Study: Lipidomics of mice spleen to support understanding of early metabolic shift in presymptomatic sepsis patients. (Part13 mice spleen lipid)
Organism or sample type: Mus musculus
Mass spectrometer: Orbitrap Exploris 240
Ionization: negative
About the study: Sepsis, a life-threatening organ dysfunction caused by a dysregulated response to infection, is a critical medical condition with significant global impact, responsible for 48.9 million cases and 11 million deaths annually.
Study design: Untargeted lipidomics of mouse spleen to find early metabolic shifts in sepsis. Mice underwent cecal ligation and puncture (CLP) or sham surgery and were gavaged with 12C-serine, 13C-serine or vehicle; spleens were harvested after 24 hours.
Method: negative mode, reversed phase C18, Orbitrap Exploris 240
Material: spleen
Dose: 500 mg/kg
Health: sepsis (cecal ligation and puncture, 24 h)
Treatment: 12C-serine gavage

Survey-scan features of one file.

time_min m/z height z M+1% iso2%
7.34 816.531 6.7e5 1 49 38
7.34 830.494 5.9e5 1 43 15
7.34 240.059 3.1e5 - - -
7.36 978.132 4.1e5 1 76 60
7.36 962.534 3.8e5 1 61 22
7.37 1024.504 4.5e5 - - -
7.38 911.569 4.5e5 1 52 19
7.39 967.174 7.1e5 1 93 85
7.39 221.025 6.6e5 1 10 -
7.40 210.950 7.5e5 - - -
7.40 256.955 6.6e5 - - -
7.41 493.242 4.1e5 1 30 -
7.41 299.002 3.6e5 - - -
7.42 219.845 5.0e5 - - -
7.43 966.102 4.2e5 - - -
7.44 746.512 1.3e6 - - -
7.44 720.497 5.5e5 1 55 18
7.44 1043.173 3.8e5 1 86 98
7.46 607.138 3.1e5 - - -
7.48 914.025 4.1e5 1 47 -
7.48 912.029 3.6e5 - - -
7.50 907.150 1.9e6 - - -
7.50 960.049 9.7e5 1 85 -
7.50 958.052 8.5e5 1 67 -
7.50 984.088 5.0e5 - - -
7.50 856.511 3.1e5 - - -
7.50 946.085 3.0e5 - - -
7.51 859.184 1.3e6 1 82 -
7.51 920.082 6.6e5 1 76 -
7.51 982.534 3.7e5 - - -
7.51 942.021 3.3e5 - - -
7.51 887.110 2.9e5 - - -
7.52 747.516 1.8e6 - - -
7.52 749.580 1.2e6 1 47 -
7.52 968.086 1.1e6 1 74 89
7.52 930.113 9.2e5 1 74 -
7.52 811.127 6.3e5 1 73 72
7.52 918.206 4.2e5 1 68 49
7.52 854.134 4.1e5 - - -
7.52 921.565 3.6e5 - - -
